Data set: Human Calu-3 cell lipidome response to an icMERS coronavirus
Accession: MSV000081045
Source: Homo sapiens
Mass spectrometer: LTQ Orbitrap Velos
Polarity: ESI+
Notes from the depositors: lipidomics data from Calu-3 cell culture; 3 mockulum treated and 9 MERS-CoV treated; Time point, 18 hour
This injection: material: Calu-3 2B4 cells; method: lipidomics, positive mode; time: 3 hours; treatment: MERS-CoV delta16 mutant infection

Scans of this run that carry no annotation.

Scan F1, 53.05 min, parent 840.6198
Ion m/z: 629.6481,641.7170,653.7185,654.8680,655.6980,699.6751,781.4510,782.6443
relative abundance: 0.070,0.047,0.069,0.173,1.000,0.094,0.054,0.793

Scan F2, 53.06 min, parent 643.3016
Ion m/z: 267.2256,268.2910,269.2574,340.0482,341.0813,342.0398,625.1313,626.2734
relative abundance: 0.291,0.113,0.097,0.098,0.061,0.108,0.136,1.000

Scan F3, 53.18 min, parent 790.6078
Ion m/z: 184.0082,524.4748,591.5974,604.7144,605.6491,649.6129,692.5248,730.6888,731.6585,732.6585
relative abundance: 0.631,0.050,0.238,0.065,0.699,0.810,0.175,0.182,0.144,1.000

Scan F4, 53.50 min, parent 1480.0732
Ion m/z: 720.6433,721.8181,722.7128,723.6819,735.6404,758.7271,759.6970,760.7931,761.6767,772.8264,773.6849,882.9620,906.7059,1293.4966
relative abundance: 0.427,0.412,1.000,0.174,0.142,0.247,0.712,0.507,0.307,0.105,0.157,0.114,0.209,0.109

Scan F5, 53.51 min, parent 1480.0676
Ion m/z: 720.6774,721.5645,722.5455,733.8329,734.6908,735.7508,736.7437,758.6227,759.6013,760.5879,773.6041,774.6740,942.6560,1421.0356
relative abundance: 0.587,1.000,0.215,0.059,0.061,0.120,0.129,0.430,0.902,0.546,0.167,0.130,0.097,0.052

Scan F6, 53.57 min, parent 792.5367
Ion m/z: 183.9919,605.6759,606.6195,607.6443,649.6451,650.6377,651.6151
relative abundance: 0.211,0.050,0.074,0.320,0.087,0.372,1.000

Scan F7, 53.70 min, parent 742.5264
Ion m/z: 146.9816,184.0730,313.2732,314.2768,315.2797,537.4868,559.4684,601.5090,683.4609
relative abundance: 0.215,1.000,0.094,0.137,0.071,0.123,0.148,0.297,0.056

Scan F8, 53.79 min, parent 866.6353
Ion m/z: 655.7890,667.6896,681.6758,683.5186,684.5731,781.6672,807.5054,808.6777,848.7661
relative abundance: 0.135,0.040,0.286,0.109,0.043,0.088,0.081,1.000,0.058

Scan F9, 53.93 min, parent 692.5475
Ion m/z: 184.0730,185.0766,186.0775,252.2679,692.5529
relative abundance: 1.000,0.232,0.086,0.049,0.182

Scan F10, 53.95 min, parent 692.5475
Ion m/z: 184.0554,185.0175,186.0316,451.4065
relative abundance: 1.000,0.272,0.107,0.046

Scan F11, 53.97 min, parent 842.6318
Ion m/z: 183.9433,655.6879,656.6635,657.6449,782.4949,783.5463,784.5961,824.8188
relative abundance: 0.291,0.112,0.195,1.000,0.083,0.148,0.230,0.044

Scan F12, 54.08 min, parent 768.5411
Ion m/z: 95.0851,146.9815,184.0730,185.0765,339.2888,340.2921,341.2955,563.5021,585.4844,626.5216,627.5249,670.4733
relative abundance: 0.047,0.138,1.000,0.069,0.091,0.133,0.067,0.069,0.105,0.060,0.478,0.071

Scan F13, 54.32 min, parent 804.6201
Ion m/z: 605.6326,649.6105,745.5677,746.6555
relative abundance: 1.000,0.138,0.189,0.179

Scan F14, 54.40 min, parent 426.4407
Ion m/z: 127.0635,136.0076,165.1764,259.2353,269.2179,274.2746,338.3372,367.2696,370.3560,384.9782,390.3199,391.3485,408.4633,409.2777
relative abundance: 0.054,0.059,0.054,0.123,0.066,0.112,0.082,0.064,0.089,0.138,0.072,0.170,1.000,0.416

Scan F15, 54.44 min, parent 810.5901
Ion m/z: 184.0729,185.0767,186.0774,207.9976
relative abundance: 1.000,0.152,0.044,0.046

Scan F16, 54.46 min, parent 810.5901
Ion m/z: 184.0329,185.0186,186.0386,625.6743,627.6279,629.7442,630.7219,750.6319,751.6805
relative abundance: 1.000,0.199,0.046,0.078,0.041,0.053,0.043,0.075,0.088

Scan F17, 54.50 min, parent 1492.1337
Ion m/z: 746.6078,747.6017,760.5861,761.6243,929.6625
relative abundance: 1.000,0.593,0.142,0.086,0.051

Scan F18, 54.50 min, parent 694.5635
Ion m/z: 184.0730,185.0766,186.0773
relative abundance: 1.000,0.274,0.127

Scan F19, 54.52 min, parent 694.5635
Ion m/z: 183.9998,184.9901,186.0180
relative abundance: 1.000,0.287,0.104

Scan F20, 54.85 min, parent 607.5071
Ion m/z: 261.2791,265.2483,267.3303,277.2185,279.2840,309.3149,551.4623,589.6154
relative abundance: 0.043,0.071,0.051,0.043,1.000,0.059,0.103,0.156

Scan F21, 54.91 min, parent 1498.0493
Ion m/z: 386.3339,706.6058,716.7985,732.6858,749.6944,766.6917,780.7848,782.7076,792.6988,793.6229,796.7723,806.7300,808.7173,949.8016
relative abundance: 0.127,0.285,0.433,0.857,0.111,1.000,0.344,0.639,0.643,0.142,0.087,0.416,0.255,0.129

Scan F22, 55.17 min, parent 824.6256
Ion m/z: 183.9969,184.9723,186.0621,625.5872,627.5500,638.8499,639.6609,641.5822,683.6448,726.7527,742.6510,765.7187,766.6962,806.7481
relative abundance: 1.000,0.236,0.091,0.450,0.084,0.085,0.868,0.119,0.127,0.106,0.276,0.399,0.531,0.095

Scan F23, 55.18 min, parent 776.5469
Ion m/z: 385.2813,386.2802,387.2779,390.3042,391.2766,392.2604,757.6118,758.5854
relative abundance: 0.169,0.307,0.172,0.734,1.000,0.468,0.071,0.267

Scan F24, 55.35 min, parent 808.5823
Ion m/z: 183.9691,624.5955,628.6714,646.7410,747.5781,748.5515,749.5414
relative abundance: 1.000,0.063,0.116,0.056,0.045,0.449,0.218

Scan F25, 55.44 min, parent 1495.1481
Ion m/z: 734.6274,735.6060,748.6310,749.6315,760.6273,761.6111,774.6562,775.6447,917.6537,943.6781,1436.0833
relative abundance: 0.929,0.453,0.136,0.064,1.000,0.528,0.143,0.083,0.058,0.062,0.054

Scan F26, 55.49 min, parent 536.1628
Ion m/z: 147.0654,149.0446,167.0552,221.0840,223.0634,225.0425,239.0946,281.0507,299.0612,326.9654,341.0171,344.9760,359.0281,415.0362
relative abundance: 0.174,0.500,0.058,0.143,0.098,0.044,0.044,1.000,0.644,0.173,0.147,0.207,0.097,0.341

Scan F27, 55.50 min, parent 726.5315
Ion m/z: 361.3505,362.3501,363.3944,364.3450,365.3348,366.3293,707.6594,708.6642
relative abundance: 0.183,0.277,0.159,0.791,1.000,0.397,0.139,0.249

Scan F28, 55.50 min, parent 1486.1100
Ion m/z: 692.8040,718.5121,732.7795,742.6026,743.9504,744.7792,768.5789,782.6990,901.6682,951.6659,1427.2336
relative abundance: 0.046,0.645,0.129,0.132,0.087,0.195,1.000,0.188,0.046,0.055,0.043

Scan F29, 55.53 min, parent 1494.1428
Ion m/z: 734.6515,748.6683,760.6611,774.6978,917.6615,943.7278,1435.1277
relative abundance: 0.854,0.141,1.000,0.141,0.049,0.053,0.061

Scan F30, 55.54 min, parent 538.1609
Ion m/z: 147.0653,149.0446,151.0412,221.0839,281.0507,282.0511,283.0479,299.0611,300.0615,301.0584,328.9623,343.0145,346.9737,417.0342
relative abundance: 0.274,0.854,0.210,0.176,0.860,0.399,1.000,0.528,0.252,0.663,0.200,0.186,0.263,0.583

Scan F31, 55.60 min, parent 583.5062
Ion m/z: 201.1180,203.1777,261.2758,267.2140,269.2034,271.3043,277.2297,279.2371,281.2259,285.2165,287.2988,509.5482,547.6324,565.6635
relative abundance: 0.056,0.072,0.077,0.114,0.158,0.043,0.089,1.000,0.052,0.150,0.059,0.085,0.073,0.345

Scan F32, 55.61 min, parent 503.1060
Ion m/z: 147.0654,149.0446,167.0553,221.0840,239.0947,281.0508,299.0613,326.9655,341.0172,344.9760,359.0281,415.0363
relative abundance: 0.329,1.000,0.109,0.229,0.064,0.835,0.559,0.320,0.148,0.382,0.100,0.128

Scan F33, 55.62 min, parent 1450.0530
Ion m/z: 361.2498,362.3031,364.2991,365.3071,583.7062,584.6267,585.6000,706.6878,724.6302,725.6144,726.6918,760.8156,947.8163,948.8523
relative abundance: 0.097,0.085,0.290,0.114,0.097,0.054,0.050,0.058,0.573,1.000,0.427,0.069,0.195,0.185

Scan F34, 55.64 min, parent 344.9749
Ion m/z: 203.0067,231.0918,285.2841,327.1341,329.2715,336.2745
relative abundance: 0.397,0.903,0.600,0.637,0.171,1.000

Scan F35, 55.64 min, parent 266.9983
Ion m/z: 224.9784
relative abundance: 1.000

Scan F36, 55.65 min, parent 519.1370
Ion m/z: 147.0653,149.0444,167.0553,221.0835,225.0423,281.0507,299.0609,326.9657,341.0179,344.9757,359.0298,415.0369
relative abundance: 0.157,0.496,0.074,0.117,0.065,1.000,0.644,0.189,0.122,0.238,0.094,0.223

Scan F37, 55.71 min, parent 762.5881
Ion m/z: 184.0730,185.0767,186.0773,187.0812
relative abundance: 1.000,0.419,0.434,0.101

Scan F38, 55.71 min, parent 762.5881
Ion m/z: 184.0118,185.0246,185.9980,186.9724,705.7372
relative abundance: 1.000,0.512,0.555,0.131,0.077

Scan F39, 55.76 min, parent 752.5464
Ion m/z: 362.3098,363.3394,364.2866,365.3040,366.2932,387.3212,388.3247,389.3280,390.3036,391.3078,392.3170,611.5646,693.5547,734.6025
relative abundance: 0.140,0.095,0.835,1.000,0.515,0.257,0.468,0.359,0.343,0.554,0.337,0.076,0.087,0.663

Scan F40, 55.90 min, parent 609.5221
Ion m/z: 185.1000,199.1002,213.0463,269.1777,277.3134,279.2033,285.1935,287.2207,305.2481,311.2314,355.0882,517.6164,535.6587,591.5772
relative abundance: 0.052,0.070,0.058,0.100,0.076,1.000,0.097,0.079,0.253,0.099,0.132,0.064,0.065,0.365

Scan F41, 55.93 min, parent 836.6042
Ion m/z: 183.9977,184.9711,651.5934
relative abundance: 1.000,0.132,0.107

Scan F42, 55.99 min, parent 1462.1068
Ion m/z: 308.1301,718.6412,744.7729,884.6937,885.6857,1403.1626
relative abundance: 0.068,0.106,0.121,0.541,1.000,0.048

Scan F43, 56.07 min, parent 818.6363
Ion m/z: 183.9579,309.3296,552.3508,633.7443,677.6835,759.4952,760.6188
relative abundance: 0.964,0.051,0.081,0.322,0.185,0.413,1.000

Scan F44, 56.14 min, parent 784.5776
Ion m/z: 184.0481,600.6597,601.6393,723.9118,724.6481,725.5287
relative abundance: 0.061,0.141,0.063,0.139,1.000,0.403

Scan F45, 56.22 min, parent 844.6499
Ion m/z: 183.9677,645.7552,659.5286,661.5284,703.6414,784.6460,785.5869,786.6304,826.6853
relative abundance: 0.135,0.053,0.486,0.065,0.101,0.237,1.000,0.984,0.048

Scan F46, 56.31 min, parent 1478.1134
Ion m/z: 692.5414,718.6538,732.6629,760.0226,760.6653,761.6353,774.7579,786.7731,943.7112
relative abundance: 0.141,1.000,0.145,0.048,0.748,0.064,0.068,0.103,0.153

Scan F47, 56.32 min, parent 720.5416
Ion m/z: 184.0730,185.0766,186.0771,579.5250
relative abundance: 1.000,0.147,0.061,0.153

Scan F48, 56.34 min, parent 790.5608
Ion m/z: 183.9922,184.9899,185.9831,605.5927,731.5284
relative abundance: 0.198,0.081,0.060,1.000,0.163

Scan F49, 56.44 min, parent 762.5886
Ion m/z: 184.0306,185.0370,186.0146,378.3369,385.3358
relative abundance: 1.000,0.258,0.089,0.140,0.044

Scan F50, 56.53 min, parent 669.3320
Ion m/z: 277.2656,295.2826,340.0000,651.5627,652.3775
relative abundance: 0.102,1.000,0.357,0.218,0.971

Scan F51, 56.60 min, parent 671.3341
Ion m/z: 277.3309,295.2938,296.3284,297.3194,340.1358,341.1099,342.1149,652.6816,653.7609,654.3774
relative abundance: 0.059,0.504,0.226,0.271,0.153,0.079,0.134,0.092,0.361,1.000

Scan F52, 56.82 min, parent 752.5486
Ion m/z: 359.3223,360.3335,361.3228,364.3195,365.3164,366.3151,388.3684,389.3368,390.3396,392.3757,393.3765,394.3509,611.6209,734.6718
relative abundance: 0.153,0.260,0.167,0.469,0.591,0.262,0.210,0.135,0.147,0.729,1.000,0.533,0.915,0.454

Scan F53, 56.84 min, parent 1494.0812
Ion m/z: 732.6509,733.6567,734.7072,746.6246,748.6482,760.6998,761.7531,762.7787,774.6888,775.7761,917.7742,943.8038,944.7423,1435.2596
relative abundance: 0.245,0.371,0.776,0.060,0.147,1.000,0.257,0.105,0.144,0.046,0.061,0.080,0.048,0.064

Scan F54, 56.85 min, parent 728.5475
Ion m/z: 363.3769,364.3600,365.3350,366.3100,587.6714,710.6671
relative abundance: 0.159,0.878,1.000,0.451,0.080,0.263

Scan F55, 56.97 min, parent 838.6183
Ion m/z: 183.9823,184.9787,185.9503,653.5969
relative abundance: 1.000,0.263,0.088,0.199

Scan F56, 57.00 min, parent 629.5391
Ion m/z: 269.1975,270.2071,341.3448,342.3158,343.3108
relative abundance: 0.046,0.062,0.613,1.000,0.473

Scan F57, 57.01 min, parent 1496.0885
Ion m/z: 390.3985,552.4668,721.7094,734.6210,735.6646,736.6266,748.7811,749.7156,760.6736,761.7003,762.7855,774.9440,775.8229,945.9006
relative abundance: 0.060,0.056,0.057,1.000,0.840,0.398,0.195,0.158,0.661,0.892,0.345,0.212,0.449,0.067

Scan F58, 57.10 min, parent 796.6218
Ion m/z: 184.0034,184.9840,613.5806,653.6429,654.6782,655.6094,737.5952
relative abundance: 0.710,0.052,0.054,0.088,0.418,1.000,0.339

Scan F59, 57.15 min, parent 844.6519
Ion m/z: 184.0707,659.6778,703.7986,785.6432,786.7082
relative abundance: 0.063,1.000,0.071,0.185,0.623

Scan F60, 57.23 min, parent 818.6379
Ion m/z: 120.9658,146.9815,164.0080,184.0729,613.5545,635.5364,655.5562,677.5382,759.5262
relative abundance: 0.040,0.127,0.057,1.000,0.073,0.107,0.054,0.134,0.148
